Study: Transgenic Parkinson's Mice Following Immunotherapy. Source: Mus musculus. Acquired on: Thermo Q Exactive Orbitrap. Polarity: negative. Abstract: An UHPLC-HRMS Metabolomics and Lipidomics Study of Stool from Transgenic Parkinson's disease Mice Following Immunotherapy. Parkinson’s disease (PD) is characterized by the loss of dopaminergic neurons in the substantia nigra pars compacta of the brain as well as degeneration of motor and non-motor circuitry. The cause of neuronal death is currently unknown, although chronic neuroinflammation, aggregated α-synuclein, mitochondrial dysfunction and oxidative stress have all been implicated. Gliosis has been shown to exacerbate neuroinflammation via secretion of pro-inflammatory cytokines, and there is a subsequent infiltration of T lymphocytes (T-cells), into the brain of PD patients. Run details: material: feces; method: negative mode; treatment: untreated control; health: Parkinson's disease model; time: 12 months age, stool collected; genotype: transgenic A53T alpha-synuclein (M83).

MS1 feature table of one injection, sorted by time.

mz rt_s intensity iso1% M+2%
947.786 149 1.7e4 - -
480.310 149 5.0e4 29 -
522.798 149 2.3e4 - -
795.802 149 2.2e4 - -
664.820 149 1.7e4 - -
511.900 149 1.3e4 - -
1108.717 149 1.3e4 - -
422.933 150 4.0e4 - -
926.810 150 1.7e4 - -
1112.738 150 1.5e4 - -
1080.786 150 1.3e4 - -
848.814 150 3.6e4 - -
984.790 150 3.2e4 - -
866.788 150 2.7e4 - -
681.298 151 2.7e4 - -
1252.728 151 1.6e4 - -
520.963 151 1.5e4 - -
384.853 151 1.4e4 - -
244.901 151 1.4e4 - -
210.884 151 1.4e4 - -
335.836 151 1.4e4 - -
798.799 151 4.3e4 - -
1360.698 151 4.0e4 - -
1076.766 151 2.6e4 - -
248.994 151 2.0e4 - -
212.938 151 1.5e4 - -
1070.750 152 1.9e4 - -
248.936 152 1.4e4 - -
678.831 152 5.6e4 - -
938.794 152 5.5e4 - -
214.919 152 1.4e4 - -
1325.732 152 1.3e4 - -
226.990 152 1.7e4 - -
1075.741 153 2.4e4 - -
384.976 153 1.5e4 - -
572.853 153 1.5e4 - -
725.891 153 1.5e4 - -
719.860 153 1.4e4 - -
956.764 154 2.6e4 - -
828.768 154 1.8e4 - -
248.989 154 1.4e4 - -
628.874 154 2.4e4 - -
971.751 154 1.5e4 - -
1068.752 154 1.3e4 - -
249.001 154 3.8e4 - -
385.012 154 2.7e4 - -
1236.757 154 1.3e4 - -
212.882 155 2.8e4 - -
384.865 155 2.3e4 - -
248.917 155 2.2e4 - -
1156.736 155 1.7e4 - -
521.032 155 1.4e4 - -
1242.697 155 1.5e4 - -
832.834 155 1.5e4 - -
426.302 156 4.6e4 41 -
226.989 156 1.7e4 - -
229.906 156 1.6e4 - -
1602.694 156 1.3e4 - -
240.855 156 1.4e4 - -
917.806 156 3.9e4 - -
248.986 157 1.8e4 - -
248.929 157 1.6e4 - -
384.895 157 1.5e4 - -
1108.719 157 1.3e4 - -
212.931 157 1.3e4 - -
212.894 158 1.4e4 - -
932.777 158 1.7e4 - -
520.963 158 1.4e4 - -
650.824 158 1.4e4 - -
1036.800 158 1.4e4 - -
339.912 158 1.3e4 - -
1106.721 159 3.1e4 - -
299.920 159 1.3e4 - -
516.144 159 1.4e4 - -
650.913 160 1.5e4 - -
689.810 160 1.5e4 - -
521.031 160 1.3e4 - -
303.233 160 6.0e4 - -
248.994 160 2.3e4 - -
790.868 160 1.9e4 - -
212.937 160 1.7e4 - -
1020.762 160 1.3e4 - -
212.901 161 5.0e4 - -
478.887 161 1.3e4 - -
784.848 161 2.2e4 - -
606.849 161 1.5e4 - -
428.930 161 1.3e4 - -
378.893 162 1.3e4 - -
514.926 162 1.9e4 - -
212.928 162 1.5e4 - -
226.989 164 1.7e4 - -
735.846 164 1.5e4 - -
212.903 164 3.7e4 - -
686.840 165 1.6e4 - -
964.741 165 1.3e4 - -
382.828 165 2.3e4 - -
868.772 166 1.4e4 - -
395.894 166 1.3e4 - -
516.899 166 6.5e4 - -
520.963 166 1.5e4 - -
1246.712 166 1.3e4 - -
828.769 167 1.5e4 - -
385.006 167 2.1e4 - -
212.940 167 2.1e4 - -
1262.759 167 1.3e4 - -
1056.796 167 1.3e4 - -
248.920 167 4.1e4 - -
805.791 167 2.4e4 - -
1460.703 167 2.2e4 - -
1112.738 167 1.7e4 - -
1156.735 167 1.6e4 - -
240.855 167 1.3e4 - -
1108.716 168 1.3e4 - -
1496.674 169 2.0e4 - -
1226.723 169 1.6e4 - -
930.841 169 1.3e4 - -
212.903 169 3.6e4 - -
226.990 169 1.6e4 - -
1602.695 169 1.3e4 - -
1209.747 170 1.3e4 - -
828.768 170 1.3e4 - -
249.000 170 3.4e4 - -
248.927 170 2.9e4 - -
254.899 170 1.4e4 - -
1080.786 171 1.4e4 - -
248.918 171 2.6e4 - -
212.897 171 2.0e4 - -
212.878 171 1.8e4 - -
379.159 171 2.8e4 - -
726.802 171 1.5e4 - -
954.771 172 3.0e4 - -
959.794 172 2.4e4 - -
650.824 172 1.3e4 - -
900.825 172 2.3e4 - -
735.797 172 2.0e4 - -
786.784 172 1.3e4 - -
733.828 172 1.3e4 - -
628.119 173 2.3e4 - -
212.928 173 1.3e4 - -
392.318 173 5.3e4 30 -
1072.772 173 4.9e4 - -
492.144 173 4.8e4 31 -
248.982 173 1.9e4 - -
384.976 173 1.6e4 - -
520.858 173 1.5e4 - -
381.923 174 1.5e4 - -
719.860 174 1.4e4 - -
818.795 174 4.0e4 25 -
279.233 174 3.9e4 - -
384.857 175 1.7e4 - -
271.228 175 1.3e4 - -
248.930 175 1.5e4 - -
212.943 176 2.4e4 - -
385.011 176 2.0e4 - -
971.751 176 1.7e4 - -
384.895 176 1.5e4 - -
786.769 176 1.5e4 - -
416.873 176 1.4e4 - -
212.878 177 1.6e4 - -
413.851 177 1.3e4 - -
990.808 177 4.5e4 - -
986.795 177 1.3e4 - -
806.840 178 1.8e4 - -
796.801 178 1.5e4 - -
890.802 178 1.4e4 - -
399.889 178 1.3e4 - -
543.859 178 1.3e4 - -
940.793 179 5.3e4 - -
1054.781 179 1.4e4 - -
1196.773 179 1.3e4 - -
1090.749 179 2.2e4 - -
1100.782 179 2.0e4 - -
226.989 179 1.7e4 - -
1108.717 179 1.6e4 - -
395.894 179 1.5e4 - -
1209.747 179 1.4e4 - -
212.894 179 1.4e4 - -
505.897 179 1.4e4 - -
428.930 179 1.4e4 - -
1212.739 179 1.3e4 - -
249.001 179 4.2e4 - -
520.963 180 1.5e4 - -
248.925 180 3.1e4 - -
514.853 180 2.5e4 - -
384.865 180 2.3e4 - -
521.034 180 1.6e4 - -
1053.782 181 3.4e4 - -
689.810 181 1.5e4 - -
392.896 181 1.3e4 - -
1248.712 182 1.4e4 - -
650.914 182 1.4e4 - -
803.824 182 1.3e4 - -
930.842 183 1.4e4 - -
1256.740 183 1.4e4 - -
464.315 183 3.9e4 - -
384.860 183 2.9e4 - -
212.878 183 2.6e4 - -
546.910 183 5.1e4 - -
1189.756 183 2.5e4 - -
1242.696 183 1.3e4 - -
